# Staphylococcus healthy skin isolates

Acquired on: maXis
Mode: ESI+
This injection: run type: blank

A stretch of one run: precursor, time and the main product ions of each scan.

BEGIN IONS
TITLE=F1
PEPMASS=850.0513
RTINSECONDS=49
248.9144 6
297.9233 6
348.9645 9
451.9473 7
453.8960 5
460.9806 5
543.9633 18
563.9744 8
583.9789 7
584.9803 6
675.9104 7
675.9767 17
693.9798 5
808.0007 100
808.9713 6
809.0101 15
810.0251 9
850.0453 32
END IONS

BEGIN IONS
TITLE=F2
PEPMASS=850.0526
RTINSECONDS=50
178.9940 5
227.9228 5
228.9224 5
248.9106 5
359.9433 5
441.9919 4
543.9152 5
563.9590 6
618.9904 5
675.9292 4
675.9900 14
695.9713 6
807.7386 5
808.0037 100
808.9006 4
808.9785 10
809.0130 13
850.0500 43
END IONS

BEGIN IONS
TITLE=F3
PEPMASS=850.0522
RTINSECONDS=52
230.9156 4
246.9230 4
249.9026 8
315.9468 4
319.9375 6
348.8868 5
359.9503 6
431.9485 4
543.9431 7
563.9123 4
563.9589 10
583.9894 5
675.8913 5
675.9834 17
808.0041 100
808.9832 17
810.0206 4
850.0436 38
END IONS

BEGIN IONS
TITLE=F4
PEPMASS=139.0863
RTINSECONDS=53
96.0705 9
97.9927 11
120.0396 12
121.0790 13
139.0833 100
END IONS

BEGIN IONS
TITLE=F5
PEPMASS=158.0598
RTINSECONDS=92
106.9976 30
107.9963 13
125.0039 46
133.9902 21
138.9501 6
158.0600 100
END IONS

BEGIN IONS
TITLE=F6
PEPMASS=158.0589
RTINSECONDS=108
106.9901 20
130.0421 12
139.9626 9
158.0610 100
END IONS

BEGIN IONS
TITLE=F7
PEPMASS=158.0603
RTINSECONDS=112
99.0777 16
100.0347 15
106.9881 11
124.9985 18
142.0502 5
158.0596 100
END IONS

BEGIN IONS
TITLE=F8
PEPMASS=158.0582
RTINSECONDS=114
124.9989 100
146.9590 73
END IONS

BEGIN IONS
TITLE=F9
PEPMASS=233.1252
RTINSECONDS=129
118.0006 22
122.0543 34
141.9994 22
168.1034 35
174.2217 15
174.8182 11
191.0792 27
210.8546 11
210.9409 20
217.1064 100
224.0257 10
231.1706 17
END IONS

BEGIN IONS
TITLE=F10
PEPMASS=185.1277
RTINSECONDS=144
142.0822 11
161.9656 14
163.1066 11
163.9611 12
181.1049 11
181.9505 16
185.1260 100
END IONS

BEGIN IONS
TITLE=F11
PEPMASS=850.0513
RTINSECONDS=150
175.9916 5
245.9436 5
299.9275 5
337.9406 8
350.9599 6
359.9461 7
441.9876 5
543.9620 9
563.9595 11
583.9730 7
675.9247 5
675.9797 13
695.9893 7
807.8827 11
808.0034 100
808.9883 14
809.0379 13
850.0613 25
END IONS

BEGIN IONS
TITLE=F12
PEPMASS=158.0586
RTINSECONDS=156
107.0134 3
107.0789 16
125.0066 11
158.0601 100
END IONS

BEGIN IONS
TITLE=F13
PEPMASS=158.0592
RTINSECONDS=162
117.9419 24
158.0620 100
END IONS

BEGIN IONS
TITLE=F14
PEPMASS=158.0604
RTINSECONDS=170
116.3335 5
137.0786 14
158.0625 100
END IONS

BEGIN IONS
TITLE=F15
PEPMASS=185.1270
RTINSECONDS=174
133.9749 11
135.9453 16
141.1123 14
141.9558 16
163.9950 14
167.0302 8
167.1101 8
168.1087 17
180.0178 8
181.1277 6
185.1273 100
END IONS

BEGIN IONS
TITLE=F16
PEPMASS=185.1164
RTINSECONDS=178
84.9635 13
123.0779 10
138.9383 14
152.0228 3
158.0222 9
161.9683 8
185.1150 100
END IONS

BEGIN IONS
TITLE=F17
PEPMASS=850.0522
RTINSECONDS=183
216.9560 5
228.9044 10
236.9521 5
299.9287 6
471.9617 5
475.9746 6
543.9612 8
563.9660 7
564.9641 10
583.9576 5
655.9793 9
675.9825 11
693.9587 5
807.8436 13
808.0026 100
808.8221 6
808.9937 17
850.0472 24
END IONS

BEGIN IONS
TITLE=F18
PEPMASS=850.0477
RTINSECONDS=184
236.9573 8
288.8706 6
319.9187 6
319.9415 6
347.9362 5
431.9568 6
450.9441 5
453.9218 5
561.9780 6
655.9747 6
675.9447 10
675.9880 16
676.9786 7
807.8686 6
808.0005 100
808.9994 22
809.9949 6
850.0360 38
END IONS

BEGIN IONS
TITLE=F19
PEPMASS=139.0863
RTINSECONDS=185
121.0715 15
129.9698 11
139.0840 100
END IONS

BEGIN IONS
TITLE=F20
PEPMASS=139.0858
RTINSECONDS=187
109.0596 8
139.0873 100
END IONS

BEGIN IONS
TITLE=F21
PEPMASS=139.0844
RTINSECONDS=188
121.0465 6
121.0739 6
122.0618 10
139.0853 100
END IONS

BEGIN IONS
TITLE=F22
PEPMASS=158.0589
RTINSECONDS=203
130.0311 10
158.0614 100
END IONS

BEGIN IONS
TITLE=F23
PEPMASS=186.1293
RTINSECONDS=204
87.1003 47
97.9897 73
134.9618 50
140.1070 59
141.1273 67
162.0083 46
162.0996 40
163.1117 89
173.9866 72
181.1230 100
186.1284 63
END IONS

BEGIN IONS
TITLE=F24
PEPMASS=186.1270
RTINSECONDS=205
97.9883 28
98.9862 22
107.0481 43
127.0886 40
137.0586 28
157.1335 21
163.1115 100
168.0812 18
170.1231 40
181.1299 36
181.9425 30
END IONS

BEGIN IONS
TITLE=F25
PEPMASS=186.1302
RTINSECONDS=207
86.0969 40
163.1114 71
164.1172 29
168.1394 35
171.0463 39
180.0239 21
186.1279 100
END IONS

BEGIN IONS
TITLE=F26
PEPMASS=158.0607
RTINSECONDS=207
115.9053 25
158.0592 100
END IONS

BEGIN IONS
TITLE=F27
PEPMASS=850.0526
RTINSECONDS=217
228.9182 9
240.1416 8
257.9206 8
257.9572 9
319.9257 16
339.9459 11
348.9885 8
359.9606 12
370.9842 8
391.9287 8
432.9289 8
439.9927 8
514.7947 8
543.9478 12
675.9659 15
807.8492 10
808.0014 100
808.9964 25
END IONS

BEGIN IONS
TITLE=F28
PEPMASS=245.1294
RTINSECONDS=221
101.0796 35
120.0792 5
144.1639 7
152.9132 6
169.1144 20
245.1278 100
END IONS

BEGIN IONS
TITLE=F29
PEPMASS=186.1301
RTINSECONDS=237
102.0500 9
103.0538 14
108.8463 5
121.0721 13
127.0780 8
145.0970 19
158.0275 7
163.1130 99
172.9524 5
181.0766 16
181.1299 37
182.1297 13
186.1308 100
END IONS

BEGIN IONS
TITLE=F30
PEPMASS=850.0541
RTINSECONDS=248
214.8914 9
233.1281 8
269.9258 10
276.9779 7
317.9379 7
328.9721 11
388.9828 8
452.9401 11
523.9544 10
543.9459 12
563.9799 16
584.9020 10
655.9805 7
675.9797 19
694.0029 11
807.9927 100
809.0100 28
850.0507 55
END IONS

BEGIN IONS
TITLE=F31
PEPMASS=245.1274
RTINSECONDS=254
78.9634 8
122.1196 8
154.0742 21
175.0640 22
181.8354 13
217.1368 13
245.1240 100
END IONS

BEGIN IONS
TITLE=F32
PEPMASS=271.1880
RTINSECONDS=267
163.1512 3
173.1192 3
197.1222 5
204.0262 4
211.0723 7
211.1345 7
251.1914 10
253.1357 6
254.2446 5
265.0646 7
271.1852 100
END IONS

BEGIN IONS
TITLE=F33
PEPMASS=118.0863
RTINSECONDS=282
86.5935 6
118.0856 100
END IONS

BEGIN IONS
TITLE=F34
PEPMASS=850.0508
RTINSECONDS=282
185.9483 7
246.9327 8
250.9115 7
319.9376 14
359.9458 12
411.9077 9
431.8976 7
431.9343 8
451.9625 12
523.9542 7
563.9622 10
655.9822 12
675.9439 8
675.9910 16
807.8795 11
808.0059 100
809.0132 11
850.0485 27
END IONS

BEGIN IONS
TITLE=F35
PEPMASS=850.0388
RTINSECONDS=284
173.9923 8
299.9261 16
322.9418 7
411.9539 8
421.9663 8
452.9304 8
543.9554 9
563.9600 9
579.4730 8
635.9584 9
675.9675 27
807.8370 8
807.9205 20
807.9981 100
809.0048 24
809.0354 21
843.3752 8
850.0446 31
END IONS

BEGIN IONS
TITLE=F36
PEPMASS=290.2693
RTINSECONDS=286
80.9518 23
108.0968 7
205.1248 17
233.1088 15
242.2495 57
261.0257 15
290.2731 100
END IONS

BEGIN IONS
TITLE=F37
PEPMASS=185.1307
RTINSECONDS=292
88.9025 6
116.0368 6
163.1011 14
175.0766 5
178.9976 19
180.0229 5
185.1273 100
END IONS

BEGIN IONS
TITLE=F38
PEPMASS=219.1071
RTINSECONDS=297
140.9320 21
154.1664 9
168.8876 9
193.1031 27
198.0053 39
207.1289 27
219.1106 100
END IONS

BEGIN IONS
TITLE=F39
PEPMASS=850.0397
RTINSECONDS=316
197.1267 9
226.0135 9
276.9655 11
299.9218 15
302.9204 8
328.9746 11
444.9271 10
451.9601 15
459.7470 8
543.9546 11
655.9863 9
675.9768 19
695.9962 9
807.8597 7
807.9966 100
808.9422 19
809.0272 11
850.0490 51
END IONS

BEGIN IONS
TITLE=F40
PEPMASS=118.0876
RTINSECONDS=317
118.0445 28
118.0824 100
END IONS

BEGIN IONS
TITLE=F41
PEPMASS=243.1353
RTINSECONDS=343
185.1283 18
197.1226 11
220.0064 14
226.1455 19
243.1341 100
END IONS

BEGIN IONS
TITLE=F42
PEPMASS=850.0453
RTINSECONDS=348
216.9585 6
245.1121 5
248.9152 6
267.1094 7
319.9423 9
343.9271 7
411.9438 7
412.9396 6
442.9986 7
495.9526 8
563.9515 6
655.9855 9
675.9901 30
693.9387 8
808.0048 100
808.9282 6
809.0130 19
850.0358 42
END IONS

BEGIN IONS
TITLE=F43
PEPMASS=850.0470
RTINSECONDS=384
243.9480 4
245.9459 5
253.0844 5
299.9259 7
368.9765 5
432.9408 4
503.9588 4
543.9666 5
563.9772 6
583.9586 6
635.9811 5
675.9944 7
807.8113 5
807.9188 11
808.0015 100
808.9306 8
809.0073 24
850.0513 40
END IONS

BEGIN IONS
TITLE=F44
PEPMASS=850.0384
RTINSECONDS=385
212.9122 5
227.9202 14
266.9035 5
279.9336 8
298.9754 6
319.9163 8
411.9062 5
431.9543 12
463.0179 6
592.9073 7
675.9609 11
675.9999 10
807.8056 6
807.8772 6
808.0031 100
808.9644 6
809.0165 9
810.0027 16
END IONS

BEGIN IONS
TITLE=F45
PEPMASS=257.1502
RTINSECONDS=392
82.9441 14
95.0850 16
138.9053 12
163.1163 17
169.9408 5
174.1040 12
180.0850 5
197.0396 12
197.1278 38
257.1497 100
END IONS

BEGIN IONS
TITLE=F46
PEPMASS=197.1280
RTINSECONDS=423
91.0504 4
98.0574 3
100.0745 11
141.1392 5
154.9707 3
169.1319 11
170.1385 3
197.1253 100
END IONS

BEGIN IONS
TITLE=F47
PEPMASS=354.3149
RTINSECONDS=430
99.0614 40
131.0735 39
234.1231 39
234.9131 13
278.0120 13
295.2841 18
317.2498 50
331.2985 100
338.3457 65
END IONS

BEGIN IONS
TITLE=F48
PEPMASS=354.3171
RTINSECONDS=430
77.0061 19
97.0984 22
156.1306 19
276.1593 23
307.0611 30
309.0695 13
313.2905 22
321.2733 21
321.3059 14
330.9657 29
331.1868 12
331.2751 54
331.2995 79
332.2946 48
338.3464 61
349.2865 22
350.0511 23
354.3123 100
END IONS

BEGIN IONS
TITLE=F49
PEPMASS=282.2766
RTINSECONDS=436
111.1142 3
125.0958 8
156.1324 7
165.9223 4
170.1504 9
179.0956 7
196.8703 5
213.1423 5
238.2425 4
247.2506 9
262.1581 5
265.2452 15
266.1092 6
282.2746 100
END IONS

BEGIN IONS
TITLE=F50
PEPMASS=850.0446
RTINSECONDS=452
150.0591 11
175.9903 11
249.8982 10
297.9521 13
406.2014 10
411.9367 8
418.2955 9
429.8997 10
431.9529 10
451.9586 19
524.9313 8
675.9415 9
675.9838 16
693.9695 8
762.6915 8
807.7389 9
808.0016 100
809.0159 26
END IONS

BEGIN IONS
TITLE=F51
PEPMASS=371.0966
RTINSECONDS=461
211.1461 19
266.9934 49
267.9991 27
268.9798 31
281.0471 27
282.0399 20
285.0099 73
285.9995 20
299.0701 45
300.0617 18
303.0264 17
329.0335 15
355.0669 100
355.9568 22
356.0823 46
357.0708 23
369.2429 23
369.3155 19
END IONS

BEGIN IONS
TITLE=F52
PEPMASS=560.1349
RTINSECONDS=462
166.0559 4
223.0590 4
225.0651 5
258.8178 3
268.0097 4
287.0016 5
299.0630 4
357.0733 5
358.0616 5
372.1075 6
373.1035 13
374.1007 9
375.1219 5
376.0842 7
406.0018 4
440.1689 5
526.1415 4
560.1307 100
END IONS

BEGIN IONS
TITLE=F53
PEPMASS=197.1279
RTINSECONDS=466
80.9458 59
98.0362 100
98.0570 41
180.0968 57
190.9916 86
END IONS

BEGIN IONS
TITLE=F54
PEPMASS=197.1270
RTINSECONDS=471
89.1130 4
112.0192 4
132.0851 4
138.9061 4
155.0874 10
180.0859 11
197.1251 100
END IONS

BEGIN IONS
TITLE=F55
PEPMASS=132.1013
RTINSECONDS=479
86.0955 100
END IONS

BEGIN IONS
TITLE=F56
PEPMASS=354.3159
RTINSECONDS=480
108.0397 8
113.0689 8
118.0788 28
135.0860 26
177.0316 15
230.1409 22
243.7423 8
313.2950 17
322.8487 8
325.0231 17
331.3048 73
332.0127 8
332.2698 12
332.3099 14
333.9591 9
334.0539 9
335.6576 13
354.3144 100
END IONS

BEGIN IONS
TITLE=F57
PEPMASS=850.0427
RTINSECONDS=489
175.9720 12
238.9298 15
246.9180 19
277.9539 18
312.1188 12
317.9333 32
411.9249 24
474.8226 12
563.9695 24
564.0046 27
583.9643 35
584.9221 16
675.9861 23
676.9709 13
808.0044 100
808.9990 24
809.9961 12
850.0413 81
END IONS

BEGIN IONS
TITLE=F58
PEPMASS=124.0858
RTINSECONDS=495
123.0930 10
124.0180 4
124.0520 15
124.0866 100
END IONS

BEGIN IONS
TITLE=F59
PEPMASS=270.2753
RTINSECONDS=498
117.9611 5
141.0804 7
153.1555 5
184.8901 11
211.1377 14
229.2176 12
252.1527 10
259.2875 5
270.2722 100
END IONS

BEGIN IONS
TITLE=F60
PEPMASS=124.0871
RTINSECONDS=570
123.0876 8
124.0597 8
124.0863 100
124.1366 4
END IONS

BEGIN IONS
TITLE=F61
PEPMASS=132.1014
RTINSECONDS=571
86.0915 27
121.9326 20
121.9686 16
132.1041 100
END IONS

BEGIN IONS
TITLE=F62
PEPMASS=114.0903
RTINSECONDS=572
114.0657 7
114.0920 100
END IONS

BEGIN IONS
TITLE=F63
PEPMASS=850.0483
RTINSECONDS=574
297.0838 13
300.0753 9
355.0708 51
356.0701 17
357.0675 8
371.0958 30
372.0952 13
373.0982 12
445.1274 8
446.1172 9
447.1116 9
563.9780 8
623.0230 9
675.9857 17
807.8277 8
807.8909 8
807.9985 100
809.0046 22
END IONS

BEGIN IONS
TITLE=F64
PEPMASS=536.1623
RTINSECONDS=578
149.0403 11
281.0512 19
282.2771 11
285.0249 9
299.0598 100
300.0583 41
301.0677 22
326.9692 10
344.9742 9
345.9766 14
359.0115 9
415.0318 11
417.0287 9
503.1064 41
504.0672 9
504.1096 21
505.1026 9
519.1403 43
END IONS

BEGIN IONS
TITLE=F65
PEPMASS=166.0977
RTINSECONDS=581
87.3064 7
107.0658 22
108.0536 23
166.0943 100
END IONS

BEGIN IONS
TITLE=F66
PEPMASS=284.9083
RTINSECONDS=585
98.9581 17
122.1132 16
140.1398 4
185.8761 17
215.8922 10
217.0153 12
227.1762 11
228.8846 13
233.9000 46
235.8909 7
243.8830 37
245.8758 10
261.8942 100
262.8847 19
263.8843 11
279.8877 69
281.8913 19
284.9074 11
END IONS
